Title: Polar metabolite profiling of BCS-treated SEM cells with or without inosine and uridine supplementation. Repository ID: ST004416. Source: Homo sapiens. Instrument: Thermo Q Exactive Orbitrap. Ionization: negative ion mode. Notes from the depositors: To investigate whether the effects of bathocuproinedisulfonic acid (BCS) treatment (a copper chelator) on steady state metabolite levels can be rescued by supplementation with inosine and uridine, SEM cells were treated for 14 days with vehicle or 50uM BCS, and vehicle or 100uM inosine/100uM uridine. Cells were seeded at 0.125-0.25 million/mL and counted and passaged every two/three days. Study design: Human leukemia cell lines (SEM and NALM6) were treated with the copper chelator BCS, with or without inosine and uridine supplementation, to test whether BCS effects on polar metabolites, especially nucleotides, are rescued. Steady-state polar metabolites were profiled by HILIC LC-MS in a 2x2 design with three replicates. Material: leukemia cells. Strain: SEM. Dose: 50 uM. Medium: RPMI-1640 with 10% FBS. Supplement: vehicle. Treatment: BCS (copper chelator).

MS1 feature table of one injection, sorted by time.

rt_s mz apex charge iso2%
882 321.046 2.0e4 - -
882 450.948 2.0e4 - -
884 254.982 9.3e5 1 5
884 128.037 8.4e5 - -
884 275.041 1.1e5 - -
884 494.890 6.3e4 - -
884 305.015 4.2e4 - -
884 88.040 2.7e4 - -
884 238.892 2.4e4 - -
884 216.993 2.4e4 - -
884 315.001 1.8e4 - -
885 371.975 3.8e4 - -
885 174.938 3.0e4 - -
885 155.990 2.7e4 - -
885 185.010 2.3e4 - -
885 341.109 2.0e4 - -
885 127.078 2.0e4 - -
886 372.971 1.2e5 - -
886 192.912 6.0e4 - -
886 377.037 3.1e4 - -
886 419.047 2.8e4 - -
886 287.041 2.3e4 - -
886 360.888 1.8e4 - -
887 298.914 7.7e4 - -
887 293.997 2.8e4 - -
887 134.962 2.1e4 - -
887 215.003 2.0e4 - -
889 394.944 6.0e4 - -
889 288.975 3.5e4 - -
889 381.988 2.5e4 - -
889 317.015 2.4e4 - -
889 184.026 1.9e4 - -
890 396.971 1.6e5 - -
890 479.068 4.7e4 - -
890 231.973 2.9e4 - -
890 292.891 2.8e4 - -
890 153.993 2.7e4 - -
890 395.173 2.3e4 - -
890 241.036 2.2e4 - -
890 156.956 2.1e4 - -
890 199.955 2.0e4 - -
890 184.992 1.9e4 - -
890 302.928 1.8e4 - -
891 87.009 3.5e5 - -
891 281.249 2.9e4 - -
891 487.200 2.3e4 - -
891 123.058 2.1e4 - -
891 276.017 1.9e4 - -
892 320.896 5.8e4 - -
892 379.052 3.2e4 - -
892 116.008 2.7e4 - -
892 379.992 2.5e4 - -
892 186.990 2.4e4 - -
892 210.932 2.3e4 - -
892 390.031 2.0e4 - -
892 388.968 1.8e4 - -
893 127.005 5.1e5 - -
893 257.925 6.1e4 - -
893 503.049 2.9e4 - -
893 134.917 2.6e4 - -
893 141.003 1.9e4 - -
895 205.000 3.6e4 - -
895 140.984 3.0e4 - -
895 194.047 2.3e4 - -
895 138.943 2.2e4 - -
896 185.119 3.1e4 - -
896 178.052 1.8e4 - -
897 378.988 1.6e5 - -
897 218.945 3.8e4 - -
897 173.083 2.9e4 - -
897 791.943 2.8e4 - -
897 221.083 2.6e4 - -
897 494.861 2.3e4 - -
897 411.181 1.9e4 - -
898 128.037 7.5e5 - -
898 233.925 2.2e4 - -
898 130.089 2.1e4 - -
899 198.955 1.5e5 - -
899 492.932 3.2e4 - -
899 127.053 1.9e4 - -
901 128.037 8.5e5 - -
901 80.965 5.8e5 - -
901 410.989 1.1e5 - -
901 510.886 7.6e4 1 -
901 309.916 4.1e4 - -
901 130.052 2.6e4 - -
901 334.998 2.5e4 - -
901 180.061 2.4e4 - -
901 92.027 2.3e4 - -
901 150.003 2.1e4 - -
901 240.871 2.0e4 - -
902 135.031 1.5e6 - -
902 96.960 6.4e5 - -
902 322.980 1.3e5 1 -
902 508.927 4.7e4 - -
902 410.997 4.6e4 - -
902 410.739 3.2e4 - -
902 157.027 2.7e4 - -
902 312.894 2.6e4 - -
902 488.937 2.6e4 - -
902 114.935 2.5e4 - -
902 199.955 2.2e4 - -
902 194.911 2.0e4 - -
902 169.989 1.9e4 - -
903 426.955 1.3e5 - -
903 212.974 1.2e5 - -
903 822.931 5.9e4 1 -
903 398.966 2.3e4 - -
903 226.182 2.3e4 - -
903 169.099 2.0e4 - -
903 116.008 2.0e4 - -
904 806.936 7.5e4 1 23
904 358.881 4.2e4 - -
904 153.993 3.6e4 - -
904 102.742 3.4e4 - -
904 335.902 2.3e4 - -
904 337.898 2.2e4 - -
904 274.950 2.0e4 - -
904 168.980 1.9e4 - -
904 136.941 1.8e4 - -
904 407.902 1.8e4 - -
905 197.959 4.9e4 - -
905 280.903 4.3e4 - -
905 276.932 3.5e4 - -
905 100.004 3.2e4 - -
905 168.083 3.1e4 - -
905 127.041 2.1e4 - -
907 145.016 4.5e5 - -
907 432.942 6.0e4 - -
907 411.179 3.4e4 - -
907 259.921 3.3e4 - -
907 607.938 2.7e4 - -
908 258.921 1.5e5 - -
908 167.977 1.0e5 - -
908 394.944 5.0e4 - -
908 414.951 3.5e4 - -
908 225.005 2.7e4 - -
908 341.109 2.2e4 - -
908 213.988 1.8e4 - -
908 197.098 1.8e4 - -
909 80.965 5.7e5 - -
909 89.024 4.6e5 - -
909 87.009 3.1e5 - -
909 275.979 2.8e4 - -
909 219.042 2.5e4 - -
909 144.977 2.2e4 - -
909 171.031 1.8e4 - -
910 228.999 1.2e5 - -
910 411.185 2.8e4 - -
910 391.033 2.1e4 - -
910 482.961 1.9e4 - -
911 310.902 3.4e4 - -
911 427.958 2.7e4 - -
911 269.131 2.0e4 - -
913 128.037 7.8e5 - -
913 533.059 4.0e4 - -
913 170.996 3.4e4 - -
913 333.010 3.3e4 - -
914 317.015 3.1e4 - -
915 572.001 3.8e4 - -
915 192.031 3.0e4 - -
915 166.045 3.0e4 - -
915 157.052 2.9e4 - -
915 263.475 2.5e4 - -
915 183.000 2.3e4 - -
915 607.939 2.2e4 - -
915 135.022 1.8e4 - -
916 96.960 6.1e5 - -
916 216.993 2.7e4 - -
916 206.031 2.0e4 - -
916 289.029 1.9e4 - -
916 131.073 1.9e4 - -
918 335.008 8.5e4 - -
918 339.057 2.8e4 - -
918 174.014 2.5e4 - -
918 269.212 2.4e4 - -
918 210.042 2.1e4 - -
919 394.944 5.6e4 - -
919 375.038 2.8e4 - -
919 118.024 2.0e4 - -
920 145.016 4.6e5 - -
920 112.990 2.0e5 - -
920 175.018 5.2e4 - -
920 268.046 2.3e4 - -
920 360.888 2.1e4 - -
920 274.950 1.9e4 - -
921 271.987 9.9e4 1 -
921 336.898 7.0e4 - -
921 237.004 2.6e4 - -
921 258.894 2.4e4 - -
921 260.929 2.3e4 - -
921 132.032 1.8e4 - -
922 365.994 4.4e4 - -
922 394.758 2.2e4 - -
922 392.863 2.1e4 - -
922 210.035 2.0e4 - -
924 141.003 9.8e4 - -
924 233.925 2.4e4 - -
924 126.906 1.9e4 - -
924 286.912 1.9e4 - -
